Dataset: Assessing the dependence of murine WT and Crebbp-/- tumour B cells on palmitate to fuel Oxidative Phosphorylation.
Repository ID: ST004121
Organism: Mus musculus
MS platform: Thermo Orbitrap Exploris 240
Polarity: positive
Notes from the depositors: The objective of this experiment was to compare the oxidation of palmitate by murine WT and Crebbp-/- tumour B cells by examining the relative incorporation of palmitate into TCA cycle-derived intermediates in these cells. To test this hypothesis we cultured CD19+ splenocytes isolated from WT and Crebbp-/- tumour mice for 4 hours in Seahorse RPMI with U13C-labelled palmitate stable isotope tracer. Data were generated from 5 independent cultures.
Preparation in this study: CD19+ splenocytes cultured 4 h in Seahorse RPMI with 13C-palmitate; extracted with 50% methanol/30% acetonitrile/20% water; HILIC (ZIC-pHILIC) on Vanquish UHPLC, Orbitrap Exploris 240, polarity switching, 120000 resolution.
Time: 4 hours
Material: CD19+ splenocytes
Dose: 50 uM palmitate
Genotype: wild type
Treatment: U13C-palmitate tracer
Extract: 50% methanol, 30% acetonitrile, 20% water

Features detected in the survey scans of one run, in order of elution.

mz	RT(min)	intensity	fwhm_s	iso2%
431.092	9.06	1.9e5	7	-
635.153	9.06	1.7e5	6	-
687.006	9.06	8.1e4	5	-
212.138	9.06	7.6e4	6	-
347.229	9.06	7.1e4	5	-
587.053	9.06	5.3e4	4	-
312.132	9.06	5.2e4	8	-
325.093	9.06	5.0e4	6	-
394.189	9.06	4.3e4	17	-
545.988	9.07	1.6e5	5	-
663.061	9.07	1.3e5	3	-
444.961	9.07	1.0e5	3	-
639.125	9.09	5.5e5	4	-
422.979	9.09	2.7e5	4	-
299.970	9.09	2.5e5	3	-
401.919	9.09	1.5e5	3	-
283.967	9.09	8.4e4	4	-
206.139	9.09	6.4e4	16	-
247.094	9.09	5.2e4	12	-
379.936	9.10	3.7e5	5	-
502.945	9.10	3.7e5	5	-
600.922	9.10	1.2e5	3	-
261.985	9.10	1.1e5	3	-
524.927	9.10	8.8e4	4	-
457.927	9.10	8.7e4	4	-
740.855	9.10	6.5e4	4	-
239.149	9.10	4.8e4	63	-
481.885	9.12	2.4e5	5	-
443.943	9.13	7.4e4	7	-
337.980	9.13	5.4e4	7	-
533.934	9.13	4.8e4	5	-
118.086	9.15	7.0e5	22	-
196.961	9.18	3.4e5	10	-
98.984	9.18	2.6e5	10	-
392.915	9.18	2.3e5	9	-
507.919	9.18	1.7e5	9	-
294.938	9.18	1.4e5	9	-
409.942	9.18	1.3e5	11	-
490.892	9.18	1.2e5	8	-
311.965	9.18	1.2e5	12	-
703.872	9.18	9.2e4	11	-
588.869	9.18	9.0e4	11	-
213.988	9.18	7.4e4	9	-
399.904	9.18	6.0e4	13	-
686.846	9.18	5.2e4	10	-
801.849	9.18	4.9e4	13	-
400.901	9.20	2.1e5	13	-
116.011	9.20	2.0e5	9	-
605.896	9.20	1.1e5	10	-
653.787	9.21	1.4e5	13	-
636.760	9.21	6.1e4	10	-
620.800	9.21	5.9e4	12	-
433.887	9.23	9.0e5	20	3
573.820	9.24	1.8e5	23	-
710.791	9.24	4.8e4	22	-
629.841	9.26	1.2e5	24	-
658.742	9.26	1.0e5	18	-
120.966	9.26	6.3e4	37	-
514.838	9.27	2.5e5	23	-
438.843	9.29	9.6e5	25	-
556.794	9.29	1.3e5	22	-
336.894	9.31	7.1e5	32	-
414.884	9.31	2.5e5	39	-
531.864	9.31	2.1e5	26	-
414.897	9.32	1.2e5	27	-
540.834	9.32	1.1e5	24	-
727.818	9.32	5.7e4	20	-
612.814	9.34	7.7e4	21	-
218.943	9.34	7.6e4	24	-
454.817	9.34	6.7e4	22	-
439.842	9.34	6.0e4	19	-
353.921	9.35	2.3e5	32	-
536.819	9.35	9.7e4	23	-
476.827	9.35	8.2e4	31	-
447.068	9.37	3.4e5	7	-
654.771	9.37	2.5e5	22	-
578.776	9.37	1.2e5	27	-
193.161	9.37	1.1e5	5	-
324.059	9.37	9.5e4	11	-
460.825	9.38	1.6e5	28	-
631.150	9.38	1.1e5	8	-
493.854	9.38	5.4e4	23	-
626.816	9.40	7.3e4	27	-
528.839	9.41	1.6e5	37	-
732.774	9.41	5.1e4	22	-
627.949	9.43	1.4e5	22	-
676.753	9.43	1.1e5	28	-
212.106	9.43	5.4e4	7	-
558.802	9.43	5.3e4	19	-
74.096	9.45	3.7e5	15	-
396.861	9.45	7.5e4	32	-
634.797	9.45	7.4e4	18	-
648.798	9.45	5.9e4	30	-
671.797	9.45	5.7e4	23	-
358.876	9.48	3.2e5	33	-
649.930	9.48	8.6e4	28	-
430.862	9.49	3.1e5	41	-
498.809	9.49	6.7e4	35	-
562.816	9.51	4.5e4	32	-
338.902	9.54	8.4e4	33	-
460.868	9.55	4.9e4	38	-
405.010	9.57	2.1e5	17	12
589.045	9.57	1.4e5	7	22
193.161	9.57	1.1e5	11	-
584.089	9.58	4.5e5	8	17
665.040	9.58	9.1e4	8	-
255.232	9.60	4.6e4	224	-
194.085	9.62	6.5e5	7	-
357.934	9.63	8.2e4	49	-
570.795	9.63	7.4e4	29	-
436.879	9.63	7.0e4	31	-
240.925	9.65	1.4e5	55	-
478.835	9.65	1.4e5	34	-
332.054	9.66	1.1e5	126	-
373.912	9.66	9.2e4	61	-
436.866	9.66	8.5e4	25	-
569.964	9.66	6.6e4	19	-
380.858	9.68	1.8e5	50	-
332.885	9.68	8.9e4	57	-
193.161	9.69	1.1e5	15	-
550.821	9.69	6.0e4	32	-
422.036	9.71	2.7e5	13	12
452.844	9.71	8.0e4	56	-
502.987	9.71	4.5e4	18	-
364.065	9.72	1.7e5	10	-
426.992	9.72	8.9e4	11	-
489.998	9.72	7.2e4	54	-
416.873	9.72	5.9e4	39	-
418.843	9.72	5.8e4	39	-
427.095	9.74	9.7e4	8	-
118.086	9.75	8.7e5	50	-
747.907	9.80	4.7e4	18	-
198.112	9.80	4.3e4	85	-
242.642	9.82	5.2e5	10	-
212.088	9.82	3.2e5	21	-
212.104	9.82	1.4e5	27	-
705.797	9.82	8.3e4	23	-
212.054	9.82	5.3e4	30	-
458.861	9.82	4.8e4	51	-
500.817	9.82	4.5e4	45	-
112.087	9.83	9.4e5	5	-
741.904	9.83	6.6e4	19	-
643.927	9.83	4.9e4	31	-
719.091	9.85	1.1e5	21	-
725.925	9.85	1.0e5	24	-
388.197	9.85	6.1e4	188	-
529.985	9.86	5.4e5	25	-
618.199	9.86	2.3e5	19	-
567.970	9.86	5.0e4	26	-
741.074	9.86	4.6e4	37	-
617.823	9.88	2.5e5	26	-
605.980	9.88	1.4e5	17	-
744.083	9.88	1.0e5	9	-
510.008	9.88	8.2e4	24	-
525.030	9.88	5.2e4	19	-
647.937	9.88	5.0e4	21	-
618.450	9.89	1.1e5	28	-
212.113	9.89	5.6e4	25	-
639.125	9.89	4.7e4	51	-
212.078	9.89	4.6e4	29	-
212.089	9.91	3.1e5	20	-
193.161	9.91	8.9e4	10	-
705.940	9.93	1.9e5	23	-
618.324	9.93	1.8e5	21	-
529.973	9.93	1.6e5	25	-
617.698	9.93	1.5e5	14	-
570.999	9.93	1.2e5	26	-
823.596	9.93	7.7e4	25	-
194.085	9.94	8.3e5	15	-
452.013	9.94	8.8e4	154	-
551.967	9.94	4.7e4	29	-
263.087	9.94	4.6e4	5	-
706.083	9.96	3.2e5	16	-
136.062	9.96	2.9e5	61	-
823.763	9.96	7.4e4	44	-
586.977	9.96	4.5e4	30	-
649.945	9.96	4.5e4	29	-
706.513	9.99	1.2e5	34	-
618.074	10.02	3.3e5	35	-
617.949	10.03	3.2e5	20	-
212.089	10.03	2.6e5	21	-
706.226	10.03	2.2e5	29	-
198.120	10.05	3.0e5	73	-
404.026	10.05	1.2e5	11	-
199.128	10.05	1.0e5	19	-
706.656	10.05	6.8e4	14	-
559.158	10.05	6.3e4	72	-
112.087	10.07	9.7e5	20	-
291.082	10.07	2.1e5	8	-
275.935	10.07	1.3e5	128	-
313.064	10.07	8.3e4	8	-
134.045	10.07	6.3e4	7	-
618.575	10.07	5.7e4	35	-
706.369	10.08	1.9e5	17	-
238.038	10.13	1.0e5	8	-
206.117	10.13	9.0e4	43	-
823.429	10.14	8.9e4	15	-
259.957	10.14	4.6e4	154	-
265.112	10.14	4.3e4	17	-
746.099	10.16	7.4e4	9	-
